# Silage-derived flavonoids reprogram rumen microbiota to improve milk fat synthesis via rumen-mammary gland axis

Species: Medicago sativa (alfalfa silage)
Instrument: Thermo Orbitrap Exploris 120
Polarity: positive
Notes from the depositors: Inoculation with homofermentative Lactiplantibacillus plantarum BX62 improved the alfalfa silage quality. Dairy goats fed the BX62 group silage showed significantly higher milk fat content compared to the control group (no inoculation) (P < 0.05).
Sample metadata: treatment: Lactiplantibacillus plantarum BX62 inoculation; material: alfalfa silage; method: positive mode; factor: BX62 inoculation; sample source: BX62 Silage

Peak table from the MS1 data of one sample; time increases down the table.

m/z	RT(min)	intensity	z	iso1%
970.7827	5.36	4.6e6	1	61
691.3490	5.36	3.6e6	1	41
782.5698	5.36	3.6e6	1	35
509.4193	5.36	3.4e6	1	40
589.5184	5.36	3.1e6	1	46
566.4616	5.36	2.9e6	-	-
872.8067	5.36	2.7e6	1	56
968.7676	5.36	2.6e6	1	57
904.6933	5.36	2.6e6	1	57
325.3213	5.36	2.5e6	-	-
565.5667	5.36	2.5e6	-	-
474.3797	5.36	2.3e6	-	-
305.2473	5.36	2.2e6	-	-
461.3625	5.36	2.1e6	-	-
339.3257	5.36	2.0e6	-	-
606.5460	5.36	1.8e6	-	-
553.4995	5.36	1.7e6	-	-
994.7841	5.36	1.7e6	1	76
758.5671	5.36	1.4e6	1	76
779.5951	5.36	1.4e6	-	-
538.5184	5.36	1.3e6	-	-
593.5980	5.37	7.1e6	1	39
594.5118	5.37	6.8e6	1	21
409.3465	5.37	5.4e6	1	31
307.2631	5.37	4.3e6	1	23
405.3364	5.37	3.8e6	1	28
571.5097	5.37	2.3e6	1	54
747.6062	5.37	2.2e6	-	-
477.4108	5.37	2.0e6	-	-
381.3362	5.37	1.8e6	-	-
887.6729	5.37	1.7e6	1	57
579.4962	5.37	1.5e6	-	-
780.6005	5.37	1.3e6	-	-
547.2699	5.37	1.3e6	-	-
745.5922	5.37	1.3e6	-	-
462.4153	5.37	1.2e6	-	-
419.3731	5.37	8.8e6	1	25
436.3995	5.37	7.3e6	1	28
275.2004	5.37	6.9e6	1	20
277.2161	5.37	6.6e6	1	21
471.3836	5.37	5.9e6	1	33
293.2109	5.37	5.4e6	1	23
441.3547	5.37	5.0e6	1	23
585.4876	5.37	5.0e6	1	36
711.3538	5.37	4.8e6	1	51
436.3418	5.37	2.6e6	1	35
518.4930	5.37	2.1e6	-	-
748.6123	5.37	2.0e6	1	73
472.4148	5.37	1.9e6	-	-
679.3488	5.37	1.9e6	1	43
616.4941	5.37	1.8e6	-	-
549.2514	5.37	1.8e6	-	-
869.6653	5.37	1.7e6	1	81
601.4827	5.37	1.7e6	-	-
621.5084	5.37	1.6e6	-	-
384.3472	5.37	1.6e6	-	-
764.6072	5.37	1.5e6	1	74
746.5980	5.37	1.4e6	-	-
996.7964	5.37	1.3e6	-	-
762.5903	5.37	1.3e6	-	-
291.2677	5.37	1.3e6	-	-
311.2950	5.38	5.0e6	1	22
469.3679	5.38	4.5e6	1	30
730.5376	5.38	3.7e6	1	45
371.3153	5.38	1.9e6	-	-
189.0908	5.38	1.8e6	-	-
73.9227	5.38	1.7e6	-	-
235.1691	5.38	1.6e6	-	-
425.3783	5.38	1.6e6	-	-
443.3900	5.38	1.3e6	-	-
791.4372	5.39	6.2e6	1	54
634.5769	5.39	4.8e6	1	45
596.1837	5.39	3.8e6	1	38
860.6669	5.39	3.0e6	1	52
691.3858	5.39	3.0e6	-	-
756.5592	5.39	2.8e6	1	49
592.4945	5.39	2.5e6	-	-
291.1952	5.39	2.5e6	-	-
360.3259	5.39	2.2e6	-	-
547.4348	5.39	1.7e6	-	-
599.4095	5.39	1.6e6	-	-
432.3460	5.39	1.5e6	-	-
617.5159	5.39	1.5e6	-	-
889.5081	5.39	1.3e6	-	-
377.3050	5.39	8.5e6	1	24
595.1768	5.39	2.8e6	-	-
632.5606	5.39	2.4e6	1	40
630.5459	5.39	1.5e6	-	-
365.3413	5.40	4.3e6	1	27
652.5874	5.40	1.6e6	1	50
578.5144	5.40	8.2e6	1	33
549.4521	5.40	4.9e6	1	31
816.6403	5.40	4.0e6	1	51
420.4048	5.40	3.4e6	1	29
375.3468	5.40	3.4e6	1	24
531.4405	5.40	2.6e6	1	34
505.4264	5.40	1.9e6	-	-
392.3736	5.40	1.6e6	-	-
397.3290	5.40	1.6e6	-	-
367.2845	5.40	1.4e6	-	-
